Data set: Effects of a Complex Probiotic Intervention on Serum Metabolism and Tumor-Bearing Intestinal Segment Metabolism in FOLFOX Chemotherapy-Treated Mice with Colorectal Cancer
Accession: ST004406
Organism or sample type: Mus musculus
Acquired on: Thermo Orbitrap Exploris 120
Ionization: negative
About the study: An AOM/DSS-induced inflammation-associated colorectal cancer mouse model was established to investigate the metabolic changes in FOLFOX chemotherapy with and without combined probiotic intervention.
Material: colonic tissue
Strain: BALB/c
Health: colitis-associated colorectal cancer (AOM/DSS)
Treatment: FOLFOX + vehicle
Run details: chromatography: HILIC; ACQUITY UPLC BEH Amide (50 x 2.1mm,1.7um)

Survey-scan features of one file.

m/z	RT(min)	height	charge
495.171	0.41	7.0e5	-
277.180	0.41	6.9e5	-
296.118	0.41	5.3e5	-
211.133	0.41	4.7e5	-
543.261	0.41	3.6e5	-
342.245	0.42	1.7e6	-
477.247	0.42	1.6e6	-
269.211	0.42	1.6e6	-
239.058	0.42	1.5e6	-
453.247	0.42	1.4e6	-
455.263	0.42	1.3e6	-
637.251	0.42	1.3e6	-
533.274	0.42	1.1e6	-
545.277	0.42	1.1e6	-
487.289	0.42	9.2e5	-
429.247	0.42	8.6e5	-
459.276	0.42	8.0e5	-
461.292	0.42	7.9e5	-
180.066	0.42	5.5e5	-
131.034	0.42	5.1e5	-
461.273	0.42	4.1e5	-
262.050	0.42	4.0e5	-
329.017	0.42	3.7e5	-
204.029	0.42	3.5e5	-
227.164	0.42	3.5e5	-
241.072	0.43	1.6e6	-
240.074	0.43	1.4e6	-
208.985	0.43	1.3e6	-
267.195	0.43	1.1e6	-
85.029	0.43	9.2e5	-
513.287	0.43	9.1e5	-
422.326	0.43	7.8e5	-
449.265	0.43	7.1e5	-
361.199	0.43	6.8e5	-
359.221	0.43	6.7e5	-
119.017	0.43	5.9e5	-
261.061	0.43	5.8e5	-
210.982	0.43	4.5e5	-
540.335	0.43	4.5e5	-
265.180	0.43	3.1e5	-
115.003	0.44	1.5e6	-
243.195	0.44	1.2e6	-
221.081	0.44	9.9e5	-
359.045	0.44	6.6e5	-
269.943	0.44	6.2e5	-
188.951	0.44	6.0e5	-
271.959	0.44	5.6e5	-
269.961	0.44	5.1e5	-
421.221	0.44	5.1e5	-
237.148	0.44	4.7e5	-
321.081	0.44	4.5e5	-
155.107	0.44	3.8e5	-
255.011	0.44	3.6e5	-
311.221	0.44	3.4e5	-
219.174	0.44	2.3e5	-
121.040	0.45	1.3e6	-
303.596	0.45	1.3e6	-
140.986	0.45	1.0e6	-
628.184	0.45	9.3e5	-
297.134	0.45	7.4e5	-
272.942	0.45	4.8e5	-
134.894	0.45	3.3e5	-
252.934	0.45	3.3e5	-
254.932	0.45	3.1e5	-
819.550	0.45	2.9e5	-
547.292	0.45	2.5e5	-
277.082	0.46	1.5e6	-
101.060	0.46	1.1e6	-
409.271	0.46	8.4e5	-
217.002	0.46	5.9e5	-
172.957	0.46	3.9e5	-
202.050	0.46	3.7e5	-
821.566	0.46	3.1e5	-
154.947	0.46	3.0e5	-
141.091	0.46	2.6e5	-
228.008	0.46	2.5e5	-
289.055	0.46	1.9e5	-
455.136	0.47	1.1e6	-
215.164	0.47	1.1e6	-
388.178	0.47	1.1e6	-
286.621	0.47	8.7e5	2
390.194	0.47	8.4e5	-
285.613	0.47	7.4e5	2
292.621	0.47	5.9e5	-
457.152	0.47	4.7e5	-
538.319	0.47	4.3e5	-
313.237	0.47	3.8e5	-
365.130	0.47	3.7e5	-
199.133	0.47	3.0e5	-
633.183	0.49	1.1e6	-
349.076	0.49	8.8e5	2
83.025	0.49	6.8e5	-
201.996	0.49	6.3e5	-
245.564	0.49	5.9e5	-
289.110	0.49	5.7e5	-
143.991	0.49	5.2e5	-
599.281	0.49	4.2e5	-
268.929	0.49	4.0e5	-
270.927	0.49	3.7e5	-
112.051	0.49	3.5e5	-
374.618	0.49	3.3e5	-
279.028	0.49	2.4e5	-
142.020	0.49	2.4e5	-
273.980	0.49	2.0e5	-
386.163	0.49	1.9e5	-
159.064	0.49	1.7e5	-
256.996	0.49	1.7e5	-
628.962	0.50	1.6e6	-
199.021	0.50	1.4e6	-
612.988	0.50	1.3e6	1
344.985	0.50	1.3e6	-
606.980	0.50	1.3e6	-
416.969	0.50	1.2e6	-
210.985	0.50	1.1e6	-
257.027	0.50	1.1e6	-
359.185	0.50	9.7e5	1
135.029	0.50	9.4e5	-
635.199	0.50	8.7e5	-
444.082	0.50	7.9e5	-
721.308	0.50	7.5e5	1
350.084	0.50	7.0e5	2
591.007	0.50	6.2e5	-
273.001	0.50	6.1e5	-
395.045	0.50	6.1e5	-
445.090	0.50	6.0e5	2
644.936	0.50	5.2e5	-
214.995	0.50	5.0e5	-
840.954	0.50	4.6e5	-
111.947	0.50	4.5e5	-
719.292	0.50	4.3e5	-
501.946	0.50	4.1e5	-
621.219	0.50	4.1e5	-
271.006	0.50	3.4e5	-
699.160	0.50	3.3e5	-
664.271	0.50	2.8e5	-
743.290	0.50	2.8e5	-
198.933	0.50	2.8e5	-
226.959	0.50	2.7e5	-
512.170	0.50	2.6e5	-
159.965	0.50	2.5e5	-
243.043	0.50	2.2e5	-
196.985	0.50	1.9e5	-
705.277	0.50	1.9e5	-
363.216	0.50	1.7e5	-
517.282	0.50	1.5e5	-
426.211	0.51	8.2e5	-
710.280	0.51	5.9e5	1
309.986	0.51	5.4e5	-
948.577	0.51	4.0e5	-
946.563	0.51	3.7e5	1
701.281	0.51	3.6e5	-
726.254	0.51	3.6e5	-
708.264	0.51	3.2e5	-
217.970	0.51	3.1e5	-
349.200	0.51	2.9e5	-
413.162	0.51	2.8e5	-
194.990	0.51	2.5e5	-
114.055	0.51	2.2e5	-
167.001	0.51	2.2e5	-
498.972	0.51	1.8e5	-
412.195	0.51	1.6e5	-
159.102	0.51	1.5e5	-
511.272	0.52	1.2e6	-
538.081	0.52	9.5e5	-
296.007	0.52	7.4e5	-
175.024	0.52	6.4e5	-
500.292	0.52	6.3e5	-
484.236	0.52	3.5e5	-
974.592	0.52	2.8e5	-
485.973	0.52	2.1e5	-
684.267	0.52	2.1e5	-
127.076	0.52	2.0e5	-
686.283	0.53	1.7e6	1
174.055	0.53	1.4e6	-
79.957	0.53	1.3e6	-
149.060	0.53	9.7e5	-
511.166	0.53	9.7e5	-
207.050	0.53	8.8e5	-
201.025	0.53	5.7e5	-
247.002	0.53	4.8e5	-
702.279	0.53	4.0e5	-
378.988	0.53	2.9e5	-
701.178	0.53	2.6e5	-
700.263	0.53	2.2e5	-
510.251	0.54	9.0e5	-
187.133	0.54	7.9e5	-
415.178	0.54	5.8e5	-
251.998	0.54	4.7e5	-
282.582	0.54	4.2e5	-
381.030	0.54	3.9e5	-
72.017	0.54	3.4e5	-
280.621	0.55	1.6e6	2
494.256	0.55	1.5e6	1
281.574	0.55	1.4e6	2
248.079	0.55	9.6e5	-
447.204	0.55	8.7e5	-
226.995	0.55	7.0e5	-
278.605	0.55	5.8e5	-
459.167	0.55	4.2e5	-
315.623	0.55	2.7e5	-
